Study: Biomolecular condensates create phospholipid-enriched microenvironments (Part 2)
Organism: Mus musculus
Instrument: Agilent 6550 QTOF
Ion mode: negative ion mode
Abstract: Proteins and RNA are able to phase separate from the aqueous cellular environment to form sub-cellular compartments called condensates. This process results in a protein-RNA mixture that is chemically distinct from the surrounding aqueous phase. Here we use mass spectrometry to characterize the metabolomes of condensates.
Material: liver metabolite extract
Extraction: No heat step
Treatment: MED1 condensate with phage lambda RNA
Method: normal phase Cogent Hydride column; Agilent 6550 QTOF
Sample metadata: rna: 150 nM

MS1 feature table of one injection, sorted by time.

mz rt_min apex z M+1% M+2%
302.069 9.18 1.4e4 - - -
605.145 9.19 4.7e4 1 27 -
192.991 9.19 1.4e4 - - -
136.992 9.19 1.2e4 - - -
94.995 9.21 3.3e4 - - -
613.140 9.21 2.7e4 - - -
178.072 9.23 3.4e4 - - -
270.066 9.23 2.8e4 - - -
161.045 9.23 2.0e4 - - -
404.047 9.23 1.6e4 - - -
427.002 9.23 1.3e4 - - -
142.995 9.23 1.0e4 - - -
417.073 9.24 4.3e4 - - -
88.040 9.24 2.9e4 - - -
61.988 9.24 2.6e4 - - -
130.993 9.24 2.2e4 - - -
769.993 9.24 9.3e3 - - -
191.037 9.24 8.9e3 - - -
284.268 9.24 7.9e3 - - -
194.990 9.26 2.2e4 - - -
330.076 9.26 1.3e4 - - -
305.999 9.26 1.3e4 - - -
218.989 9.26 1.2e4 - - -
352.036 9.26 1.0e4 - - -
450.018 9.26 9.7e3 - - -
301.023 9.26 9.1e3 - - -
288.994 9.26 8.6e3 - - -
458.998 9.26 8.5e3 - - -
182.997 9.26 8.1e3 - - -
580.040 9.26 7.6e3 - - -
527.005 9.26 7.2e3 - - -
68.996 9.28 3.9e4 - - -
319.008 9.28 3.8e4 1 23 -
202.073 9.28 2.5e4 - - -
165.020 9.28 1.4e4 - - -
259.003 9.28 1.3e4 - - -
550.128 9.28 1.1e4 - - -
241.005 9.28 8.6e3 - - -
304.997 9.28 8.3e3 - - -
290.036 9.29 3.9e4 - - -
321.000 9.29 1.9e4 - - -
212.060 9.29 1.6e4 - - -
668.192 9.29 1.6e4 - - -
348.904 9.29 1.5e4 - - -
180.991 9.29 1.4e4 - - -
146.989 9.29 1.0e4 - - -
157.123 9.29 9.4e3 - - -
61.018 9.29 9.3e3 - - -
143.108 9.29 8.7e3 - - -
229.046 9.31 2.9e4 - - -
114.934 9.31 1.1e4 - - -
101.934 9.31 1.1e4 - - -
403.002 9.31 1.0e4 - - -
566.046 9.31 8.0e3 - - -
370.998 9.31 7.4e3 - - -
280.995 9.31 7.1e3 - - -
405.013 9.31 6.9e3 - - -
244.988 9.32 2.3e4 - - -
566.916 9.32 1.0e4 - - -
354.059 9.32 1.0e4 - - -
399.009 9.32 8.5e3 - - -
288.951 9.32 7.0e3 - - -
564.919 9.34 1.4e4 - - -
369.007 9.34 1.3e4 - - -
430.835 9.34 1.1e4 - - -
392.952 9.34 1.0e4 - - -
171.139 9.34 9.8e3 - - -
372.867 9.34 9.6e3 - - -
185.057 9.34 9.6e3 - - -
709.008 9.34 9.5e3 - - -
645.084 9.36 2.0e4 - - -
175.995 9.36 1.9e4 - - -
266.931 9.36 1.7e4 - - -
113.926 9.36 1.2e4 - - -
371.869 9.36 1.1e4 - - -
99.009 9.36 1.0e4 - - -
441.004 9.36 9.4e3 - - -
284.941 9.36 9.1e3 - - -
455.009 9.36 7.8e3 - - -
287.003 9.36 7.2e3 - - -
351.104 9.38 2.7e4 - - -
176.998 9.38 2.0e4 - - -
376.991 9.38 1.4e4 - - -
647.075 9.38 1.4e4 - - -
822.132 9.38 1.3e4 - - -
210.005 9.38 1.1e4 - - -
212.981 9.38 9.7e3 - - -
824.131 9.38 9.4e3 - - -
707.010 9.38 9.0e3 - - -
227.202 9.38 8.7e3 - - -
491.004 9.38 8.3e3 - - -
97.960 9.39 2.4e4 - - -
469.014 9.39 1.3e4 - - -
431.008 9.39 1.2e4 - - -
523.004 9.39 8.3e3 - - -
449.017 9.41 3.3e4 - - -
253.915 9.41 3.1e4 - - -
566.093 9.41 2.9e4 - - -
227.041 9.41 1.4e4 - - -
705.008 9.41 1.1e4 - - -
268.996 9.41 8.1e3 - - -
449.098 9.41 7.6e3 - - -
282.019 9.41 7.3e3 - - -
467.027 9.42 4.4e4 - - -
308.099 9.42 4.2e4 - - -
254.913 9.42 3.6e4 - - -
270.988 9.42 1.5e4 - - -
451.014 9.42 9.4e3 - - -
545.011 9.42 8.3e3 - - -
423.010 9.42 8.2e3 - - -
265.148 9.42 7.7e3 - - -
156.928 9.44 2.4e4 - - -
330.894 9.44 2.1e4 - - -
272.053 9.44 1.6e4 - - -
318.006 9.44 1.0e4 - - -
610.075 9.46 1.9e4 - - -
1045.021 9.46 1.6e4 - - -
202.946 9.46 1.4e4 - - -
1043.024 9.46 1.3e4 - - -
1047.020 9.46 9.1e3 - - -
699.009 9.47 3.0e4 1 36 65
370.986 9.47 1.7e4 - - -
259.130 9.47 1.4e4 - - -
408.998 9.47 1.2e4 - - -
302.008 9.47 1.1e4 - - -
269.080 9.47 1.0e4 - - -
987.097 9.47 9.1e3 - - -
195.906 9.49 3.2e4 - - -
242.987 9.49 2.9e4 - - -
285.003 9.49 1.1e4 - - -
643.025 9.49 9.4e3 - - -
368.991 9.51 3.4e4 - - -
304.062 9.51 2.3e4 - - -
607.134 9.51 1.9e4 - - -
732.975 9.51 1.5e4 - - -
717.002 9.51 1.5e4 - - -
734.970 9.51 1.3e4 - - -
718.999 9.51 1.0e4 - - -
426.990 9.51 1.0e4 - - -
325.185 9.51 8.6e3 - - -
173.958 9.52 3.4e4 - - -
196.904 9.52 1.6e4 - - -
190.998 9.52 1.3e4 - - -
230.990 9.52 1.3e4 - - -
520.973 9.52 1.1e4 - - -
435.001 9.52 9.4e3 - - -
528.957 9.52 9.3e3 - - -
275.052 9.54 1.4e4 - - -
202.998 9.54 1.2e4 - - -
290.007 9.54 1.2e4 - - -
306.962 9.56 2.5e4 - - -
632.087 9.56 1.8e4 - - -
252.015 9.56 1.8e4 - - -
305.007 9.56 1.3e4 - - -
272.884 9.56 1.2e4 - - -
435.083 9.56 1.2e4 - - -
661.066 9.56 1.2e4 - - -
272.925 9.56 1.2e4 - - -
235.046 9.57 3.8e4 - - -
331.072 9.57 2.7e4 - - -
352.052 9.57 1.8e4 - - -
544.949 9.57 1.7e4 - - -
131.945 9.57 1.6e4 - - -
324.918 9.57 1.5e4 - - -
473.023 9.57 1.2e4 - - -
154.949 9.59 4.4e4 - - -
542.951 9.59 3.6e4 - - -
94.981 9.59 3.3e4 - - -
176.057 9.59 2.2e4 - - -
247.058 9.59 2.0e4 - - -
373.009 9.59 1.6e4 - - -
330.094 9.59 1.6e4 - - -
234.995 9.59 1.6e4 - - -
283.264 9.61 3.4e4 - - -
293.177 9.61 2.0e4 - - -
306.908 9.61 1.8e4 - - -
260.957 9.61 1.7e4 - - -
604.066 9.61 1.7e4 - - -
235.923 9.61 1.3e4 - - -
349.920 9.61 1.3e4 - - -
186.975 9.62 4.6e4 - - -
350.915 9.62 3.7e4 1 26 -
157.062 9.62 3.4e4 - - -
333.037 9.62 3.1e4 - - -
243.088 9.62 3.0e4 - - -
313.065 9.62 3.0e4 - - -
247.941 9.62 2.9e4 - - -
430.835 9.62 2.5e4 - - -
258.922 9.62 2.2e4 - - -
352.859 9.62 2.2e4 - - -
338.008 9.62 1.9e4 - - -
335.902 9.62 1.6e4 - - -
396.865 9.62 1.5e4 - - -
474.843 9.62 1.3e4 - - -
195.051 9.62 1.2e4 - - -
192.912 9.62 1.1e4 - - -
267.011 9.62 1.1e4 - - -
157.006 9.64 2.3e4 - - -
208.935 9.64 1.5e4 - - -
447.032 9.64 1.5e4 - - -
74.025 9.64 1.3e4 - - -
255.233 9.66 3.0e4 - - -
365.065 9.72 4.4e4 - - -
274.077 9.72 2.4e4 - - -
407.021 9.72 2.1e4 - - -
303.191 9.74 3.0e4 - - -
659.079 9.74 2.4e4 - - -
961.170 9.74 2.0e4 - - -
205.036 9.77 3.3e4 - - -
366.044 9.79 4.6e4 - - -
288.066 9.80 3.3e4 - - -
326.991 9.80 1.4e4 - - -
635.142 9.82 3.4e4 - - -
189.041 9.82 1.6e4 - - -
328.058 9.84 2.3e4 - - -
171.074 9.84 1.6e4 - - -
344.030 9.85 4.7e4 - - -
488.028 9.85 1.8e4 - - -
322.035 9.85 1.6e4 - - -
276.995 9.85 1.4e4 - - -
293.892 9.87 3.3e4 - - -
341.003 9.87 3.1e4 - - -
250.988 9.87 2.8e4 - - -
294.890 9.87 2.6e4 - - -
502.929 9.87 2.6e4 - - -
336.050 9.87 2.4e4 - - -
339.047 9.87 2.2e4 - - -
156.003 9.87 2.0e4 - - -
340.044 9.87 1.9e4 - - -
249.978 9.87 1.7e4 - - -
264.074 9.87 1.6e4 - - -
173.958 9.87 1.4e4 - - -
192.992 9.87 1.4e4 - - -
203.068 9.89 4.2e4 - - -
173.006 9.89 3.4e4 - - -
175.938 9.89 2.2e4 - - -
252.998 9.89 1.8e4 - - -
252.915 9.90 4.0e4 - - -
636.121 9.92 2.8e4 - - -
329.039 9.94 4.2e4 - - -
102.056 9.94 4.1e4 - - -
294.092 9.95 4.4e4 - - -
621.133 9.97 4.3e4 - - -
271.058 9.97 3.4e4 - - -
435.069 9.97 3.3e4 - - -
447.036 9.97 2.8e4 - - -
313.065 9.97 2.5e4 - - -
123.044 9.99 3.5e4 - - -
176.936 9.99 2.8e4 - - -
104.035 10.00 3.6e4 - - -
604.175 10.02 3.2e4 - - -
638.109 10.05 3.4e4 - - -
144.547 10.05 2.9e4 - - -
603.188 10.07 4.1e4 - - -
328.054 10.07 2.1e4 - - -
202.120 10.09 3.4e4 - - -
272.089 10.09 3.2e4 - - -
288.296 10.10 4.3e4 - - -
288.122 10.14 4.4e4 - - -
314.997 10.15 4.3e4 - - -
634.127 10.15 4.2e4 - - -
184.028 10.17 3.0e4 - - -
203.068 10.17 3.0e4 - - -
169.018 10.19 4.0e4 - - -
252.915 10.19 3.2e4 - - -
154.948 10.19 2.4e4 - - -
174.041 10.19 2.3e4 - - -
218.078 10.19 2.2e4 - - -
171.500 10.20 3.8e4 - - -
234.923 10.20 2.7e4 - - -
310.902 10.20 2.6e4 - - -
316.043 10.20 2.5e4 - - -
186.975 10.20 2.4e4 - - -
233.925 10.22 2.8e4 - - -
329.038 10.23 2.9e4 - - -
605.156 10.29 4.1e4 - - -
639.093 10.29 3.9e4 - - -
579.027 10.37 3.6e4 - - -
203.104 10.47 3.5e4 - - -
100.934 10.62 3.5e4 - - -
335.047 10.62 3.4e4 - - -
340.001 10.62 2.9e4 - - -
145.540 10.63 3.5e4 - - -
352.052 10.63 3.3e4 - - -
238.094 10.65 4.0e4 - - -
238.892 10.65 3.6e4 - - -
60.017 10.65 2.7e4 - - -
812.262 10.71 3.5e4 - - -
622.125 10.85 4.3e4 - - -
915.216 10.88 3.6e4 - - -
203.104 11.04 4.5e4 - - -
145.541 11.04 3.7e4 - - -
159.114 11.04 3.5e4 - - -
238.892 11.13 4.1e4 - - -
289.036 11.21 4.1e4 - - -
477.076 11.38 4.7e4 - - -
145.540 11.43 3.0e4 - - -
262.069 11.44 4.6e4 - - -
141.067 11.44 3.2e4 - - -
100.934 11.44 2.7e4 - - -
130.944 11.46 4.5e4 - - -
431.017 11.56 4.1e4 - - -
718.112 11.62 2.8e4 - - -
158.993 11.66 3.6e4 - - -
317.923 11.66 3.4e4 - - -
299.912 11.66 2.7e4 - - -
175.073 11.69 4.5e4 - - -
141.017 11.69 3.7e4 - - -
292.942 11.71 3.6e4 - - -
192.962 11.71 3.6e4 - - -
224.948 11.72 2.7e4 - - -
276.875 11.72 2.6e4 - - -
110.992 11.74 1.9e4 - - -
244.954 11.76 3.3e4 - - -
406.842 11.77 2.2e4 - - -
466.808 11.77 1.8e4 - - -
177.949 11.77 1.8e4 - - -
260.914 11.79 4.4e4 - - -
404.847 11.79 2.6e4 - - -
263.910 11.79 2.2e4 - - -
442.810 11.81 3.4e4 - - -
323.877 11.81 2.0e4 - - -
522.783 11.81 1.9e4 - - -
380.848 11.82 4.2e4 - - -
321.881 11.82 4.0e4 - - -
440.814 11.82 2.1e4 - - -
562.799 11.84 3.1e4 1 55 -
566.791 11.84 2.8e4 - - -
298.879 11.84 2.6e4 - - -
422.860 11.84 2.1e4 - - -
724.740 11.84 2.0e4 - - -
346.878 11.84 1.9e4 - - -
300.875 11.86 4.7e4 - - -
102.975 11.86 3.3e4 - - -
424.855 11.86 3.2e4 - - -
426.851 11.86 2.2e4 - - -
366.883 11.86 1.8e4 - - -
572.959 11.86 1.6e4 - - -
624.762 11.87 1.9e4 - - -
68.995 11.87 1.6e4 - - -
246.946 11.89 1.9e4 - - -
644.768 11.89 1.7e4 - - -
518.792 11.89 1.6e4 - - -
378.852 11.91 3.7e4 - - -
241.908 11.91 2.8e4 - - -
226.944 11.91 2.2e4 - - -
565.794 11.91 2.0e4 - - -
642.772 11.91 2.0e4 - - -
640.776 11.91 1.7e4 - - -
285.914 11.94 2.5e4 - - -
376.856 11.96 3.1e4 - - -
622.766 11.96 1.9e4 - - -
592.966 11.96 1.6e4 - - -
275.125 11.97 2.5e4 - - -
283.919 11.99 2.5e4 - - -
283.264 11.99 1.7e4 - - -
482.826 12.01 4.6e4 1 39 58
480.831 12.02 3.8e4 1 51 -
154.062 12.05 3.9e4 - - -
282.919 12.05 3.6e4 - - -
344.882 12.05 3.4e4 - - -
913.211 12.09 3.1e4 - - -
342.886 12.12 4.3e4 - - -
162.984 12.15 2.4e4 - - -
144.976 12.25 4.5e4 - - -
415.063 12.37 4.1e4 - - -
431.017 12.38 2.5e4 - - -
142.980 12.47 3.2e4 - - -
222.953 12.50 2.5e4 - - -
130.944 12.60 3.4e4 - - -
392.011 12.85 3.4e4 - - -
200.951 12.87 4.7e4 - - -
370.063 12.95 3.3e4 - - -
352.053 13.13 3.8e4 - - -
289.532 13.28 3.0e4 - - -
203.104 14.06 2.5e4 - - -
289.545 14.07 3.1e4 - - -
194.906 14.39 4.0e4 - - -
123.044 14.39 2.9e4 - - -
96.976 14.57 2.8e4 - - -
174.952 14.60 2.5e4 - - -
340.001 14.85 4.6e4 - - -
123.044 14.97 2.8e4 - - -
242.080 15.28 3.2e4 - - -
273.590 15.31 3.5e4 - - -
840.276 15.31 3.2e4 - - -
138.987 15.38 2.6e4 - - -
292.892 15.66 2.5e4 - - -
138.987 15.86 3.0e4 - - -
292.892 16.12 2.7e4 - - -
595.019 16.31 3.3e4 - - -
289.550 16.39 3.1e4 - - -
123.044 16.44 3.1e4 - - -
288.951 16.57 3.2e4 - - -
607.132 16.72 3.9e4 - - -
289.540 16.98 3.2e4 - - -
381.906 17.20 2.6e4 - - -
200.990 17.51 2.4e4 - - -
588.854 18.36 3.0e4 - - -
483.883 18.37 4.1e4 - - -
